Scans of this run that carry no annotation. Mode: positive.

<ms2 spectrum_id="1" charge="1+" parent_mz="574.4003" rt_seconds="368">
<moz>149.1429 161.1350 163.1533 205.1842 253.2941 255.2009 267.2299 383.3394 401.2869 443.3849 444.4249 445.2755 472.3986 479.3871 481.2036 481.8778 497.4931 511.3716 513.6121 514.3807 521.4357 523.4547 528.4601 539.3221 542.3301 555.4961 556.5416 557.4200</moz>
<abundance>6 7 5 6 5 5 6 6 9 7 8 5 5 10 100 22 11 8 6 12 5 11 7 56 5 16 45 78</abundance>
</ms2>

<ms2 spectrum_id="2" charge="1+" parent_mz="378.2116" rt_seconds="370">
<moz>85.1088 97.1025 99.0854 101.1364 113.1348 115.0456 123.1439 125.1264 137.0886 139.0015 141.0836 142.1578 157.0362 231.1760 248.2408 289.2058 290.2676 301.0907 311.0944 318.2122 321.1466 322.1641 331.2386 343.2737 359.2321 360.2851 361.2486 378.2094</moz>
<abundance>12 41 61 21 19 37 32 10 12 16 21 20 32 9 26 11 11 9 10 9 11 23 9 22 34 100 52 27</abundance>
</ms2>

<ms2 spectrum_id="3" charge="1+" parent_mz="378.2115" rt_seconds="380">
<moz>95.1082 99.0841 101.1241 109.1346 111.0532 113.1527 115.0249 123.1475 131.0984 137.0983 141.0907 142.1248 155.1899 156.9769 159.1519 231.2084 248.2177 279.2667 289.3387 290.2525 311.2687 318.2453 319.3135 320.2224 342.3696 343.3347 360.3305 361.2525</moz>
<abundance>17 55 28 12 25 39 54 47 10 8 40 9 8 24 12 17 45 9 9 9 9 22 12 10 15 16 100 65</abundance>
</ms2>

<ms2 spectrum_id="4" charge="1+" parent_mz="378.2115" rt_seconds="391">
<moz>95.1098 97.0364 101.0988 112.9710 115.0558 125.0889 137.0514 139.1400 141.1696 142.1494 157.0786 159.1690 171.1423 197.1168 231.2738 248.2142 265.2763 289.3264 290.3384 307.1746 315.2301 318.2827 342.3140 343.3167 359.3101 360.2943 361.3089 378.2140</moz>
<abundance>9 37 29 43 48 13 12 9 21 13 26 11 9 12 14 40 9 12 13 9 11 22 15 19 60 100 85 31</abundance>
</ms2>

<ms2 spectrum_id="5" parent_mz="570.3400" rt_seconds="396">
<moz>104.1067 105.1100 184.0731 185.0768 186.0775 551.3320 552.3355 570.3463</moz>
<abundance>40 8 100 22 4 18 3 6</abundance>
</ms2>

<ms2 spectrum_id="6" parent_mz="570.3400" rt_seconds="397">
<moz>184.1075 185.0843 551.3834 552.3247</moz>
<abundance>19 5 100 19</abundance>
</ms2>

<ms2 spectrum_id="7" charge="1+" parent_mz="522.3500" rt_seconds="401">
<moz>104.1067 184.0731 185.0768 186.0775 504.3353 522.3461</moz>
<abundance>4 100 35 27 3 2</abundance>
</ms2>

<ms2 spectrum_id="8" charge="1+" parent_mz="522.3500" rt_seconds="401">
<moz>125.0627 184.0629 185.0528 186.0708 502.4041 503.4094 504.3867</moz>
<abundance>2 100 39 25 4 36 97</abundance>
</ms2>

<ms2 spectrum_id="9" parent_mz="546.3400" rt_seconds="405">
<moz>104.1067 105.1099 184.0730 185.0766 186.0774 527.3318 528.3350 546.3443</moz>
<abundance>42 11 100 27 10 12 6 17</abundance>
</ms2>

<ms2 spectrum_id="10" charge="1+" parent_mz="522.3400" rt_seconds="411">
<moz>184.0743 185.0919 186.0512 502.5946 503.4091 504.3813 505.0224</moz>
<abundance>35 13 5 5 100 86 2</abundance>
</ms2>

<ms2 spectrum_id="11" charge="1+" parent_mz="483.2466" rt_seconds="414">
<moz>104.1067 146.9817 184.0732 185.0767 258.1100 299.2579 337.2735 359.2554 439.2217 464.3130 465.3160 483.2480</moz>
<abundance>35 23 85 4 2 2 12 2 3 9 2 100</abundance>
</ms2>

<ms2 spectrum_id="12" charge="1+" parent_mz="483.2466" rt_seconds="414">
<moz>104.1029 147.0378 184.0748 185.1054 337.3493 359.3000 439.2619 464.3835 465.3652</moz>
<abundance>13 8 36 3 7 7 3 100 40</abundance>
</ms2>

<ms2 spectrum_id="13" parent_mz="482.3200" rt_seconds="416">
<moz>104.1007 146.9568 184.0555 337.3196 359.2483 464.3474 465.3572</moz>
<abundance>11 3 30 3 3 100 5</abundance>
</ms2>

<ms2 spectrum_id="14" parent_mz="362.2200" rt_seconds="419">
<moz>97.0612 99.1138 101.1096 111.0857 113.0860 115.1048 121.1126 132.1135 133.1089 139.1211 141.0513 155.1788 156.9968 179.1481 181.1575 215.1976 230.2651 243.1759 260.2401 269.3191 270.3112 302.2578 303.2546 327.3085 343.3553 344.3764 345.1605 345.8712</moz>
<abundance>18 26 14 10 13 14 5 6 6 5 5 4 17 6 7 10 7 8 6 5 8 12 4 14 19 45 100 4</abundance>
</ms2>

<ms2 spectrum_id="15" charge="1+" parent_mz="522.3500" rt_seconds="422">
<moz>184.0653 185.0811 186.1661 457.5562 458.5511 461.2758 467.4725 468.4622 485.4934 486.4522 502.5498 503.5507 504.4230 505.3952</moz>
<abundance>15 8 4 3 3 22 3 4 7 7 4 23 100 3</abundance>
</ms2>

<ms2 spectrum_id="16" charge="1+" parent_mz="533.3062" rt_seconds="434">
<moz>237.1527 253.1442 305.0925 373.1411 377.3392 401.3732 403.2418 419.3361 421.2634 433.3406 436.5162 445.4677 457.3663 459.4443 471.5565 473.2476 475.3911 477.4377 487.4374 489.4150 496.5814 497.4636 498.3699 501.3321 514.6021 515.4742 516.4238 524.8589</moz>
<abundance>4 4 6 4 4 4 18 6 4 5 5 10 5 4 7 24 12 5 7 8 4 16 9 4 25 100 21 32</abundance>
</ms2>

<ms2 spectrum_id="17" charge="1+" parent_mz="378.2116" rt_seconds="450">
<moz>95.0621 97.0841 99.0608 111.1305 112.9980 115.0735 123.0715 125.1539 139.0909 141.0248 142.1714 151.1647 157.1882 169.1135 195.1378 233.0558 248.1642 289.3249 290.2351 318.1906 320.1959 332.3573 341.3641 342.2946 343.2300 359.3448 360.3411 361.2328</moz>
<abundance>16 31 50 18 25 50 26 9 12 22 10 7 29 8 20 11 27 12 11 15 7 9 7 7 21 25 100 83</abundance>
</ms2>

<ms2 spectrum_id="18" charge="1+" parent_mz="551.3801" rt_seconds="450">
<moz>146.9818 346.3331 368.3146 492.3072 551.3817</moz>
<abundance>100 57 6 100 20</abundance>
</ms2>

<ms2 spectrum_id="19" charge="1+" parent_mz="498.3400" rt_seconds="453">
<moz>104.1066 105.1099 184.0730 185.0767 186.0774 479.3319 480.3350 498.3447</moz>
<abundance>38 12 100 32 16 4 5 9</abundance>
</ms2>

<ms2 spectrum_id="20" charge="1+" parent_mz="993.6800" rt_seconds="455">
<moz>104.1067 105.1099 184.0732 185.0768 186.0775 258.1097 478.3290 479.3320 480.3347 496.3397 497.3429 498.3451</moz>
<abundance>63 11 100 19 7 3 8 11 7 42 63 42</abundance>
</ms2>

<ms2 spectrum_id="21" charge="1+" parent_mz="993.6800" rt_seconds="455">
<moz>478.4299 479.3925 480.4236 496.4182 497.4065 498.3831 510.4202 511.4025 512.3888 599.4914 600.5114 601.5106</moz>
<abundance>13 16 7 76 100 47 5 7 3 22 41 25</abundance>
</ms2>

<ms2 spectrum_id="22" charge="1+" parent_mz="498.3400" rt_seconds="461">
<moz>104.1067 105.1099 184.0730 185.0766 186.0773 315.2773 479.3304 480.3340 498.3449</moz>
<abundance>45 13 100 41 25 2 3 9 21</abundance>
</ms2>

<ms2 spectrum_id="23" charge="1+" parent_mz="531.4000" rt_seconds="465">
<moz>104.1067 105.1099 184.0731 185.0767 186.0775 512.3912 513.3942 531.4039</moz>
<abundance>42 13 100 34 20 6 9 23</abundance>
</ms2>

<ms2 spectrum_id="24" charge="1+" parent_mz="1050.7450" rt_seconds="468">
<moz>104.1068 184.0732 258.1098 504.3445 511.3883 522.3553 523.3569 529.3985</moz>
<abundance>61 100 3 11 10 65 2 62</abundance>
</ms2>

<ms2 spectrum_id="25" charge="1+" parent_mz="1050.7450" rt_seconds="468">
<moz>504.3849 511.4478 522.4009 523.4279 528.4409 529.4382 536.3723 543.4969 625.4738 631.6447 632.5875 991.8467</moz>
<abundance>16 15 93 2 4 100 7 7 33 2 34 2</abundance>
</ms2>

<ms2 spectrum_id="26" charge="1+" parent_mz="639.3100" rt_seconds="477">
<moz>337.0227 338.0262 339.0284 393.0853 394.0890 395.0905 470.1201 471.1218 525.1799 526.1829 527.1853 581.2440 582.2448 583.2479 639.3102</moz>
<abundance>4 3 2 6 9 7 3 3 3 19 30 3 37 100 14</abundance>
</ms2>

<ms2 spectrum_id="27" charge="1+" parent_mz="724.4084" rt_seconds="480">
<moz>363.1359 365.1971 422.2820 451.3472 477.3396 535.3306 537.3498 544.1786 568.3314 593.5447 594.4179 610.3870 621.1993 635.4784 645.6427 650.3332 663.4108 664.4252 665.4745 666.4999 687.3802 688.5734 689.5690 696.8748 705.7281 706.5547 707.4947 716.0043</moz>
<abundance>14 19 19 14 17 15 16 13 15 16 49 15 19 18 16 13 31 29 26 24 16 38 31 15 51 100 88 21</abundance>
</ms2>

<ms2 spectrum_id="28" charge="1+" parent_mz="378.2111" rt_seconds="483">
<moz>95.1333 97.0992 99.0693 101.0764 111.1208 113.0707 115.1025 127.1171 137.1616 141.1236 142.1817 155.1102 157.1326 195.0680 248.1558 257.2753 302.2898 315.3335 317.6777 319.2156 320.2915 332.3512 336.1950 342.1889 343.2656 359.3897 360.3768 361.3206</moz>
<abundance>8 26 40 15 14 24 27 9 6 14 6 7 23 13 17 5 11 7 6 100 8 8 5 7 9 25 63 37</abundance>
</ms2>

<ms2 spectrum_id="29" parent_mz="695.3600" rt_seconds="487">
<moz>184.0281 307.2509 335.2710 351.1925 363.2728 393.2428 407.2354 435.3891 463.4608 479.2885 507.4311 521.4139 523.4874 535.2385 564.4532 565.3335 607.4339 619.3723 620.1498 621.3497 635.4170 637.5177 649.4829 659.5493 660.5250 676.5578 677.5036 678.4728</moz>
<abundance>34 15 10 11 9 16 13 9 11 8 13 9 10 10 8 36 27 16 12 11 29 23 11 14 8 10 100 40</abundance>
</ms2>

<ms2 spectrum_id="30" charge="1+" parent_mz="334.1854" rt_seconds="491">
<moz>97.1058 99.0617 101.0944 111.0968 113.1217 115.0913 123.1088 131.0367 141.1484 149.1420 157.0663 164.0517 167.0712 169.1367 171.1167 204.2010 215.2594 243.2036 257.1914 267.1528 271.1572 274.1766 276.2354 288.2855 298.3415 299.1501 316.2518 317.2132</moz>
<abundance>42 26 37 15 28 28 16 7 9 13 19 7 14 30 33 12 9 7 10 8 9 16 8 12 7 21 77 100</abundance>
</ms2>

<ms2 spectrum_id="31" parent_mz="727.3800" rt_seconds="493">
<moz>369.1804 557.2081 613.2676 669.3301 727.3843</moz>
<abundance>10 4 37 100 41</abundance>
</ms2>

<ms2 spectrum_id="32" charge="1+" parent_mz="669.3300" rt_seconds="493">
<moz>181.0258 189.0309 227.0466 245.0934 283.1090 313.1194 339.1716 353.1873 369.1818 383.1976 501.1433 557.2059 613.2684 669.3306</moz>
<abundance>20 3 3 8 13 32 3 3 100 3 4 54 81 32</abundance>
</ms2>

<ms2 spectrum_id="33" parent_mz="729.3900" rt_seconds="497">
<moz>669.5089 670.4760 671.4515 711.5607</moz>
<abundance>11 71 100 3</abundance>
</ms2>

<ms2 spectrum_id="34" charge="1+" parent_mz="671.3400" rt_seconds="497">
<moz>181.0257 182.0293 189.0307 227.0463 245.0933 246.0965 283.1089 284.1125 285.1151 313.1193 314.1229 315.1257 340.1738 354.1911 369.1818 370.1855 371.1878 384.2014 501.1449 502.1463 503.1503 557.2061 558.2086 559.2112 613.2664 614.2710 615.2748 671.3365</moz>
<abundance>31 7 5 5 9 6 15 9 2 30 28 8 3 3 73 100 33 3 3 5 3 17 65 34 12 99 63 30</abundance>
</ms2>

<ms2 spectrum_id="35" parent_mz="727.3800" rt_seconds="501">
<moz>94.8860 108.0732 250.2698 258.9491 271.3049 356.9495 369.1827 392.3799 418.3688 465.2263 507.1512 515.3041 557.2054 613.2673 669.3306 672.1744 674.3771 674.5742 727.3821</moz>
<abundance>3 3 3 3 3 3 7 3 3 4 3 3 4 29 100 3 3 4 43</abundance>
</ms2>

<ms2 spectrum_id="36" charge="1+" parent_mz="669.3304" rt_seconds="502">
<moz>181.0258 189.0309 227.0467 245.0934 283.1092 313.1195 339.1715 353.1877 369.1819 383.1982 501.1432 557.2059 613.2685 669.3307</moz>
<abundance>21 3 3 8 12 31 3 3 100 4 4 53 82 33</abundance>
</ms2>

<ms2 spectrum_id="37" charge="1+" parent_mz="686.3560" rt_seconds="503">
<moz>184.0494 255.3025 341.3194 357.2360 431.1398 459.2888 468.2540 513.5981 556.4335 571.5476 597.5031 598.4115 609.4811 610.4821 623.4022 625.4420 626.3126 627.4539 628.4223 633.3073 641.7225 642.6288 650.7084 651.5255 667.6116 668.7430 669.5140 674.8932</moz>
<abundance>7 4 3 3 7 4 7 3 5 3 3 4 4 3 3 4 7 6 7 4 4 4 5 13 8 22 100 4</abundance>
</ms2>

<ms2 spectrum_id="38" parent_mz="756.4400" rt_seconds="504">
<moz>253.1428 309.1970 336.0341 423.0750 470.3209 479.1953 583.4278 610.5300 626.4614 635.1584 653.7114 669.3604 680.3578 682.3923 693.4697 695.7695 696.5251 698.4508 703.3957 712.4047 721.4462 724.4875 737.5623 738.4623 739.5496 746.9854 747.6207 748.3035</moz>
<abundance>4 5 4 4 6 4 3 3 8 10 4 100 4 5 4 8 13 7 6 4 9 5 8 17 16 14 9 4</abundance>
</ms2>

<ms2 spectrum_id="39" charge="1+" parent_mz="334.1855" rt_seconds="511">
<moz>99.0321 111.0760 113.0344 115.0817 123.1048 125.1356 127.1081 131.1420 149.0995 157.0665 163.1900 167.1397 169.1570 185.2294 187.1799 203.1957 204.1379 215.1508 257.2604 260.2383 271.1377 272.2658 274.2604 290.1704 299.2418 306.3463 316.2690 317.2473</moz>
<abundance>24 18 27 28 29 7 9 12 22 20 8 21 21 7 10 8 11 12 9 8 7 11 26 7 15 9 56 100</abundance>
</ms2>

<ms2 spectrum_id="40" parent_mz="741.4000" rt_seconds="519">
<moz>123.0415 133.0857 137.0571 177.1123 181.0838 195.0988 197.0786 209.0791 221.1150 235.1273 237.1093 239.0890 251.1264 253.1046 267.1207 295.1512 309.1317 309.2783 310.2814 323.1439 367.1765 369.1830 381.1906 522.3320 571.2268 627.2837 683.3463 741.3980</moz>
<abundance>10 11 4 3 6 6 2 4 2 2 6 3 4 4 4 5 3 44 47 4 4 12 3 2 3 28 100 29</abundance>
</ms2>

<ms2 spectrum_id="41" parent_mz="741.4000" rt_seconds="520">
<moz>309.2532 310.2658 409.1832 439.2341 441.3387 497.2926 522.3647 611.3214 681.4513 683.3812 723.4446 724.5217</moz>
<abundance>17 5 2 2 2 2 3 6 4 100 35 22</abundance>
</ms2>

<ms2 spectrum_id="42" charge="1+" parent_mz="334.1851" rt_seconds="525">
<moz>99.0364 101.1185 109.1035 111.1278 113.0971 115.1525 125.0956 141.0529 143.0732 149.1576 151.1557 153.0554 155.1719 157.1103 167.0773 169.1779 171.1769 204.2397 215.2112 244.2659 271.2967 274.2848 276.2456 290.2511 292.3006 299.1612 316.2267 317.1815</moz>
<abundance>18 30 16 11 27 21 12 11 6 20 8 6 10 15 17 28 19 7 14 6 7 16 6 6 7 34 60 100</abundance>
</ms2>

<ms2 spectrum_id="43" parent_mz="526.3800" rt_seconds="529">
<moz>104.1066 184.0730 185.0766 186.0773 199.1323 283.2631 508.3669 526.3796</moz>
<abundance>4 100 38 27 7 9 5 17</abundance>
</ms2>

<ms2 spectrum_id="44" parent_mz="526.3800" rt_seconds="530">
<moz>124.9732 184.0636 185.0563 186.0568 327.2902 506.4771 507.4311 508.4305 509.4078</moz>
<abundance>2 96 36 22 2 3 50 100 19</abundance>
</ms2>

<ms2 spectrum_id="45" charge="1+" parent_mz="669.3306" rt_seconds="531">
<moz>181.0258 189.0309 227.0466 245.0934 283.1091 313.1194 339.1717 353.1873 369.1818 383.1974 501.1430 557.2057 613.2682 669.3304</moz>
<abundance>18 3 3 8 12 31 3 3 100 3 4 56 94 42</abundance>
</ms2>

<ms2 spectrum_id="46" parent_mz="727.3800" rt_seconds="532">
<moz>295.1923 307.1571 367.3124 381.1575 425.2897 455.2573 465.3355 469.1870 481.2845 483.2451 511.3445 539.3125 541.2519 581.5321 595.2332 597.4487 611.4077 625.4008 633.5466 639.3882 651.5090 653.4472 666.9132 667.6509 669.5190 691.3718 709.5033 710.4292</moz>
<abundance>28 18 20 25 25 19 22 18 22 23 23 26 20 21 19 78 18 24 25 48 21 24 29 29 85 23 100 26</abundance>
</ms2>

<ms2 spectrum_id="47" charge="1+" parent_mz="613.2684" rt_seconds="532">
<moz>175.0155 181.0260 189.0311 227.0468 239.0468 241.0623 245.0936 257.0571 283.1093 297.1250 313.1195 314.1233 327.1356 369.1821 383.1980 501.1430 557.2061 558.2079 613.2685</moz>
<abundance>2 8 6 6 3 2 10 3 14 3 100 4 3 25 2 8 67 5 24</abundance>
</ms2>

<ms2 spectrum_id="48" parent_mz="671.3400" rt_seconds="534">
<moz>181.0260 197.0573 245.0936 283.1094 284.1126 313.1197 314.1233 363.1725 369.1822 370.1858 371.1884 419.2343 557.2064 558.2090 559.2113 575.3500 613.2678 614.2714 615.2750 671.3373</moz>
<abundance>7 2 3 5 4 11 9 3 37 50 12 2 9 35 14 2 12 100 46 43</abundance>
</ms2>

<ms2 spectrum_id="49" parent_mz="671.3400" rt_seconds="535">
<moz>369.2489 370.2480 558.3133 559.3630 613.6749 614.4375 615.2871</moz>
<abundance>4 5 6 2 19 100 35</abundance>
</ms2>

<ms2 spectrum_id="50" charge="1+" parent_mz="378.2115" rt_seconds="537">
<moz>99.0716 101.0747 109.0434 113.1345 117.0780 123.1373 125.1084 137.1260 139.1513 142.1051 151.1842 153.1345 157.2066 159.1293 177.1743 191.0992 195.2337 205.2093 231.2235 248.1784 301.1803 311.3037 317.6938 318.3822 320.2522 343.3297 360.2760 361.2657</moz>
<abundance>53 32 9 40 8 35 14 14 10 17 9 8 45 15 8 8 14 10 17 43 14 9 17 22 9 23 94 100</abundance>
</ms2>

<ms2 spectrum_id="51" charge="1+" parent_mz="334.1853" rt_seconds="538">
<moz>111.0507 113.1269 127.1001 131.1160 141.1747 143.1867 149.0372 153.1470 155.1484 157.1648 169.1859 171.1860 187.2197 203.2399 204.1780 215.2164 220.2641 246.2122 257.2464 271.0616 274.2590 288.2014 292.1270 298.2986 299.2238 306.1943 316.3722 317.3199</moz>
<abundance>10 19 10 8 9 7 25 7 9 14 28 26 8 7 8 7 7 8 12 11 13 9 7 6 18 12 62 100</abundance>
</ms2>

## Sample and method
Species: Homo sapiens
Mass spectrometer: LTQ Velos ETD
Study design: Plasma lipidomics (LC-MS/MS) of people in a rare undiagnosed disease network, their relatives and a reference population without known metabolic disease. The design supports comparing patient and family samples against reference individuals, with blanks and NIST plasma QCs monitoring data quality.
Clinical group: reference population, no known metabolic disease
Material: blood plasma
Method: LC-MS/MS lipidomics positive mode
Study: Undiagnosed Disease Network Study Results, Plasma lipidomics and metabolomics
